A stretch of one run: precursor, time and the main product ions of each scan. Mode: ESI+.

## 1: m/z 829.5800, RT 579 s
M/Z: 277.215,377.264,426.275,427.280,428.283,574.332
Abundance: 7,3,100,67,10,4

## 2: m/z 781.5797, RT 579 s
M/Z: 184.072,185.014,277.220,317.248,337.210,375.251,376.255,377.268,378.268,379.276,425.267,426.275,427.284,428.285,429.290,438.279,439.279,443.258,461.264,501.200,502.169,779.502
Abundance: 8,6,5,6,8,44,18,82,20,5,6,100,55,13,5,9,18,8,8,6,5,5

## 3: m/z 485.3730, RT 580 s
M/Z: 107.050,163.113,189.036,189.162,209.083,321.275,322.279,323.143,329.192,335.264,391.190,461.222,461.251,483.311,483.341,483.380
Abundance: 7,7,7,7,6,100,25,7,8,7,7,6,6,14,15,16

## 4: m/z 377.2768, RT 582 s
M/Z: 79.054,95.083,119.082,131.001,133.101,134.986,136.039,149.011,153.002,154.045,161.133,167.020,319.193,320.200,337.206,337.270,338.210,339.219,341.196,355.219,356.215,375.247
Abundance: 5,8,7,19,6,6,14,27,6,5,5,16,16,14,100,5,47,9,19,10,11,6

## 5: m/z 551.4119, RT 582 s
M/Z: 95.084,131.001,133.102,137.132,149.011,149.132,167.023,197.120,206.127,223.047,243.143,263.236,264.240,319.194,320.196,337.205,337.274,338.209,355.214,374.258,374.759,393.228
Abundance: 6,13,4,4,21,3,20,17,7,3,6,17,4,23,5,100,11,22,11,27,9,7

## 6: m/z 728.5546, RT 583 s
M/Z: 197.120,206.125,243.143,263.237,319.195,337.206,337.274,338.208,374.259,374.760,375.259,376.256,377.266,378.270,393.231
Abundance: 18,6,8,5,4,19,4,4,94,46,20,3,100,10,5

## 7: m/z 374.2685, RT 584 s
M/Z: 95.085,105.068,109.101,121.101,131.002,133.100,149.012,161.131,167.023,223.044,245.224,263.236,319.194,320.195,337.206,338.208,339.208,355.217
Abundance: 5,4,10,4,10,4,17,4,20,3,3,5,23,3,100,17,4,9

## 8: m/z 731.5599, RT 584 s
M/Z: 197.120,337.206,374.259,374.760,375.255,377.267,378.270
Abundance: 3,6,14,8,8,100,22

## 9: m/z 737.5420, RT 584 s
M/Z: 149.136,161.132,175.146,231.015,243.014,245.227,246.228,257.033,263.236,264.242,271.049,334.167,335.168,336.170,337.273,338.278,403.281,404.285,409.198,411.204,412.208,413.202
Abundance: 13,13,13,17,24,34,13,12,100,16,13,14,96,22,39,12,29,11,32,58,22,32

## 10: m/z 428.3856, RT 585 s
M/Z: 85.027,86.032,109.101,135.080,144.101,149.094,151.075,165.090,167.073,177.091,191.105,205.120,249.254,267.260,285.280,311.291,312.295,319.192,337.206,355.215,369.298,370.305
Abundance: 100,7,7,7,47,11,26,19,7,32,32,25,7,8,7,31,8,6,24,6,44,13

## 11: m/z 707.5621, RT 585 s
M/Z: 353.267,354.270,375.252,376.256,377.267,378.270
Abundance: 40,10,100,23,57,13

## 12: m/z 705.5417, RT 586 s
M/Z: 353.265,354.270,375.251,376.254,377.266,378.269
Abundance: 21,4,100,22,33,5

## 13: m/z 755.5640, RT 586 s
M/Z: 375.252,376.256,377.264,403.283,404.287
Abundance: 100,22,25,87,19

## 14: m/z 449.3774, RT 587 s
M/Z: 105.066,109.098,135.076,137.097,151.075,152.082,157.017,163.043,164.083,165.092,166.093,173.100,177.091,178.091,189.099,191.107,192.111,203.107,205.122,206.132,340.154,431.340
Abundance: 10,9,10,15,100,15,9,10,18,89,25,8,65,13,14,77,13,21,27,10,7,9

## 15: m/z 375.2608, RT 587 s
M/Z: 119.087,121.103,130.999,132.958,136.038,141.021,145.103,149.013,159.123,167.020,169.012,173.129,175.972,241.072,278.095,281.101,311.944,317.175,331.191,335.192,337.213,349.207
Abundance: 40,33,35,27,66,26,27,44,28,26,25,27,32,25,34,28,28,86,34,100,56,58

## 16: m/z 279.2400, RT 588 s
M/Z: 79.049,81.066,91.052,93.069,95.085,105.068,107.084,109.100,119.084,121.100,123.116,131.081,133.099,135.116,137.134,145.100,147.114,153.091,159.115,163.113,173.127,187.145
Abundance: 10,13,16,22,100,15,32,78,23,40,55,26,17,14,12,19,13,11,24,25,9,18

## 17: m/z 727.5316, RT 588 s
M/Z: 375.250,376.254,377.265
Abundance: 100,21,11

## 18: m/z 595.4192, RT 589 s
M/Z: 95.084,165.088,282.703,297.213,315.222,317.179,318.181,335.190,336.194,339.288,511.370
Abundance: 3,8,3,6,7,93,23,100,18,6,3

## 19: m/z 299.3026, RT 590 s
M/Z: 79.053,81.069,83.084,93.069,94.072,95.085,96.086,97.100,107.087,109.080,109.101,110.104,123.113,151.150,253.093
Abundance: 10,13,5,14,3,100,13,8,4,7,66,8,9,5,3

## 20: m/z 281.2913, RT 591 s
M/Z: 77.038,79.053,80.060,81.060,81.070,85.059,91.053,93.070,95.084,96.087,97.100,99.080,109.099,111.081,111.116,123.118,135.116,139.110
Abundance: 5,7,5,4,6,4,6,17,100,9,4,5,44,4,7,7,5,4

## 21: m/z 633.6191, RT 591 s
M/Z: 81.069,95.084,96.087,97.101,109.100,110.104,111.116,123.115,125.131,137.131,151.147,179.178,193.194,207.210,221.227,227.238,263.273,264.277,281.284,282.287,299.295,300.298
Abundance: 17,90,10,37,100,11,47,61,20,45,19,9,11,12,7,9,64,13,70,16,44,7

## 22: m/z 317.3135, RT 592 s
M/Z: 79.054,81.070,93.069,95.084,96.088,97.100,109.100,110.105,111.114,123.116,137.135
Abundance: 4,19,4,100,8,14,47,4,3,15,5

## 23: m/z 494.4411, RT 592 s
M/Z: 98.972,116.985,169.123,178.130,187.135,196.141,205.144,208.139,247.120,271.154,285.178,297.207,303.188,315.217,317.238,327.274,327.769,336.280,336.780,355.257,356.262,373.260
Abundance: 12,12,21,48,100,98,41,14,8,9,10,28,10,44,9,9,10,61,21,16,8,27

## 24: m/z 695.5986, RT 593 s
M/Z: 125.021,339.287,340.290,341.288,375.250,376.255,377.259,379.207,379.282,380.285,381.291
Abundance: 3,80,19,3,44,51,16,4,100,19,4

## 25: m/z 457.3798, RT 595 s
M/Z: 107.085,109.101,119.085,121.099,135.115,147.116,149.133,161.131,163.149,175.146,177.163,189.164,191.179,192.182,201.164,203.179,204.182,205.193,221.190,249.184,436.281,437.285
Abundance: 9,9,12,11,6,13,8,9,11,9,11,24,65,11,7,100,14,9,8,15,11,9

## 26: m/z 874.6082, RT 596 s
M/Z: 208.062,321.261,339.267,340.271,354.171,357.277,358.281,464.282,465.289,466.285
Abundance: 4,3,14,5,3,9,3,100,28,9

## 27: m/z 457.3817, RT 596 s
M/Z: 95.084,107.085,109.102,119.085,121.100,133.101,135.116,147.114,149.131,159.116,161.130,163.148,177.162,189.163,191.179,192.182,203.179,204.183,205.196,249.184,436.286,437.284
Abundance: 7,7,5,6,13,13,11,11,10,8,10,13,7,23,56,7,100,13,8,11,9,9

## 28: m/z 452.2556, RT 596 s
M/Z: 105.069,109.099,147.120,165.090,166.052,189.087,191.104,197.098,215.106,216.111,217.128,229.121,239.143,243.137,257.153,281.188,299.201,328.124,434.236,435.234,436.284,437.285
Abundance: 16,28,20,72,42,19,35,18,82,18,22,23,17,47,22,34,28,19,84,31,100,19

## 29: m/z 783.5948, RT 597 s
M/Z: 355.263,357.278,399.251,400.253,401.264,402.268,403.281,404.285,405.286
Abundance: 4,5,7,6,19,5,100,23,4

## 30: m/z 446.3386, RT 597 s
M/Z: 111.081,119.049,120.049,121.100,123.041,136.076,137.060,137.078,139.077,147.043,149.097,165.055,165.090,166.057,177.089,182.081,183.081,189.166,203.178,247.172,333.153,443.339
Abundance: 3,13,3,3,14,100,7,10,4,15,9,47,16,8,4,20,6,5,4,3,3,4

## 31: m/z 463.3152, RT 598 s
M/Z: 94.040,94.072,131.085,149.094,150.100,151.076,159.112,165.089,177.013,179.108,180.110,189.168,191.111,205.118,225.045,350.250,359.232,403.282,404.287,405.299
Abundance: 5,7,6,32,6,10,6,100,9,7,7,6,8,21,7,5,12,63,26,11

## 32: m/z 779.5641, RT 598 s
M/Z: 125.021,375.249,399.250,400.252,401.267,402.269,403.282,404.284,431.242
Abundance: 5,3,76,22,48,12,100,6,3

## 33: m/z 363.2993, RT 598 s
M/Z: 91.053,95.084,105.068,107.085,119.085,121.100,131.083,133.100,135.115,145.101,147.117,149.130,159.116,161.131,163.147,173.132,175.148,187.148,189.163,201.165,203.180,285.257
Abundance: 59,37,61,52,100,50,52,97,64,65,74,34,57,38,27,65,49,61,94,50,45,91

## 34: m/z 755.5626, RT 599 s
M/Z: 375.251,376.255,401.266,403.282,404.286
Abundance: 100,24,4,49,13

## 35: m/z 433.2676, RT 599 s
M/Z: 95.068,95.086,105.054,107.082,131.083,133.104,135.118,137.060,151.074,152.081,163.151,165.087,177.089,178.045,179.060,187.152,194.971,203.113,217.120,219.149,373.235,431.248
Abundance: 12,16,9,11,11,15,25,9,63,11,11,11,10,9,9,8,14,13,9,9,100,20

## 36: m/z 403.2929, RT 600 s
M/Z: 107.084,109.095,115.963,116.971,121.100,123.992,131.084,133.971,146.111,176.969,189.160,194.989,246.913,247.938,262.255,285.946,302.276,331.001,341.206,359.220,401.258,401.307
Abundance: 50,45,100,83,49,40,47,66,46,46,39,42,39,42,42,39,79,43,52,53,39,46

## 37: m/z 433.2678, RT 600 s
M/Z: 93.071,95.084,109.102,121.098,123.082,135.080,135.116,151.035,151.075,152.080,165.089,177.087,191.107,199.112,203.108,231.140,291.187,291.230,308.142,373.233,374.232,375.190
Abundance: 14,17,8,14,7,6,9,7,91,13,10,8,8,7,7,10,6,7,6,100,9,6

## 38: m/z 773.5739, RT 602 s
M/Z: 333.245,393.261,394.268,401.266,402.268,403.282,404.286,405.296
Abundance: 6,84,14,45,11,100,30,4

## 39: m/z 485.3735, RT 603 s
M/Z: 106.061,109.069,113.061,114.092,131.087,145.097,148.963,150.054,165.091,185.166,187.069,208.098,225.044,226.046,227.051,300.067,301.037,321.271,349.204,356.332,483.342,483.376
Abundance: 17,17,19,100,20,17,17,26,20,24,26,31,21,19,23,21,18,54,18,36,18,18

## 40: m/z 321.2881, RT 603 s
M/Z: 91.052,93.068,95.048,95.071,95.086,105.069,107.086,113.059,114.058,119.083,121.099,129.071,131.087,133.102,135.116,136.122,139.075,145.099,147.111,181.121,239.201,247.242
Abundance: 6,4,30,5,5,10,3,100,7,9,9,3,5,8,5,3,3,7,4,5,11,4

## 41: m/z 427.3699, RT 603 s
M/Z: 97.100,149.098,150.099,151.075,161.093,163.119,165.092,166.092,175.112,177.088,187.112,189.090,189.135,190.095,191.108,203.108,204.111,205.126,217.122,349.203,410.307,411.301
Abundance: 6,15,5,15,5,6,100,5,5,9,5,22,5,6,18,81,7,9,14,6,15,5

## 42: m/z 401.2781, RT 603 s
M/Z: 109.100,115.962,116.974,118.966,119.956,133.974,135.081,135.968,143.083,150.969,151.981,187.143,229.120,271.936,274.932,285.961,299.234,309.952,331.957,353.956,373.971,397.963
Abundance: 38,100,51,38,54,92,45,63,56,55,45,40,38,39,38,41,71,45,57,67,48,39

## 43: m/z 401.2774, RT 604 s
M/Z: 95.087,98.974,115.961,116.970,117.961,121.100,133.973,135.047,145.100,148.964,149.990,151.976,229.920,247.936,269.993,274.932,290.920,309.953,375.962,382.278,395.963,399.306
Abundance: 33,28,81,64,40,31,100,42,41,34,83,30,32,36,29,39,28,30,28,64,38,41

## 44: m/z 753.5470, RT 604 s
M/Z: 125.020,375.250,376.253,401.266,402.269,403.278
Abundance: 3,91,23,100,24,8

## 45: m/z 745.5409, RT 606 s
M/Z: 375.250,376.254,393.261,394.265
Abundance: 100,21,89,23

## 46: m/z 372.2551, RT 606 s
M/Z: 93.071,95.049,95.085,98.975,107.087,109.098,113.060,116.985,121.102,125.023,134.996,135.117,157.021,173.012,275.232,293.247,307.196,308.201,331.193,349.206,350.212,367.217
Abundance: 18,39,62,25,16,65,100,10,47,14,17,39,11,16,12,41,21,12,13,58,12,26

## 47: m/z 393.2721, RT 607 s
M/Z: 95.083,140.979,145.102,149.134,157.018,171.019,173.007,173.025,177.008,181.059,183.027,185.023,185.131,187.031,199.029,219.019,227.026,236.072,275.269,333.242,342.272,357.202
Abundance: 29,23,29,36,31,23,27,27,40,25,39,26,36,36,24,25,31,25,27,100,36,23

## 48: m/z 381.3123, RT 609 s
M/Z: 91.053,93.066,95.085,105.068,107.085,109.100,117.070,119.085,121.099,131.084,133.100,135.115,145.100,147.117,149.131,159.117,161.132,173.132,175.145,187.148,189.163,205.195
Abundance: 42,22,42,76,35,32,45,80,56,100,78,41,97,66,32,44,28,69,23,38,26,26

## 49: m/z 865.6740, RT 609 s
M/Z: 227.104,321.275,403.282,404.284,483.342,484.351,485.359,486.364,487.371
Abundance: 4,7,31,9,13,25,100,31,5

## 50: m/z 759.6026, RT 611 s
M/Z: 184.073,379.282,380.282,401.265,402.265,403.283,404.286,405.292
Abundance: 6,40,5,23,7,100,24,15

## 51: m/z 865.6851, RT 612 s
M/Z: 227.106,321.279,379.283,401.269,402.270,403.283,404.284,483.344,484.266,484.348,485.360,486.362
Abundance: 5,11,9,5,4,28,4,17,4,18,100,24

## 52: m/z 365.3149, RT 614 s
M/Z: 81.066,91.053,93.067,95.084,105.069,107.085,109.100,110.103,119.083,120.088,121.100,122.104,123.117,131.087,133.100,135.116,136.119,147.113,149.130,173.132,177.165,193.125
Abundance: 17,58,36,100,45,86,69,12,31,12,89,16,22,14,42,28,19,31,18,12,13,17

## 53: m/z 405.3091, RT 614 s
M/Z: 98.973,132.939,136.037,147.014,153.041,154.045,166.048,198.067,305.221,321.209,341.235,386.310,403.285
Abundance: 81,29,100,30,86,32,44,36,26,30,40,32,51

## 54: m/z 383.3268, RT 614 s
M/Z: 79.054,81.069,91.054,93.067,95.084,105.068,107.084,109.100,119.085,121.100,123.114,133.101,135.116,137.129,147.115,149.133,161.132,189.166,205.199,305.280,323.228,341.237
Abundance: 16,30,58,48,99,43,77,73,29,100,25,24,63,14,46,31,28,16,14,18,29,13

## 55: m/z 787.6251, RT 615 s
M/Z: 184.072,401.267,402.271,403.277,405.298,406.303,407.308,433.292,434.297
Abundance: 4,64,65,16,100,30,7,19,4

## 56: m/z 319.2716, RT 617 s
M/Z: 81.069,91.053,93.068,95.048,95.084,105.069,107.048,107.084,109.100,113.060,119.084,121.100,129.070,131.085,133.101,135.115,143.084,145.100,147.116,159.114,161.130,171.117
Abundance: 41,70,59,58,66,100,29,59,48,32,64,65,29,89,68,40,38,60,37,36,35,34

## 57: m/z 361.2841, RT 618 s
M/Z: 91.054,93.070,95.049,95.085,96.053,105.069,107.049,107.085,109.100,117.069,119.085,121.064,121.100,129.069,131.086,133.100,135.080,135.116,143.085,145.102,171.117,205.159
Abundance: 18,10,100,13,7,13,29,11,8,9,9,13,10,8,12,7,13,7,7,10,6,8

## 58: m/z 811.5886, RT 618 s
M/Z: 401.266,402.268,433.291,434.295,435.298
Abundance: 23,6,100,25,4

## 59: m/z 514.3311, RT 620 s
M/Z: 132.044,134.058,135.115,160.038,166.048,178.050,179.055,180.062,196.064,202.048,220.061,238.070,239.078,242.114,256.263,354.246,372.253,373.254,394.272,412.284,413.285,454.297
Abundance: 15,42,7,55,6,100,16,9,23,7,12,88,8,7,6,27,100,26,14,80,16,13

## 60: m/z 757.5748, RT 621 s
M/Z: 379.282,380.285,401.266,402.269,403.275
Abundance: 20,4,100,26,4

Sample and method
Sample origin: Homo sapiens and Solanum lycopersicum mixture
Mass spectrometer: maXis
Study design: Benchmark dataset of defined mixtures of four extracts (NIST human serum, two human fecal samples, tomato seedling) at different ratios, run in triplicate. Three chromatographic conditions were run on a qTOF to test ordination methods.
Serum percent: 0
Material: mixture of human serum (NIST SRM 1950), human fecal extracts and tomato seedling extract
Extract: 70/30 methanol/water, SPE Oasis HLB
Title: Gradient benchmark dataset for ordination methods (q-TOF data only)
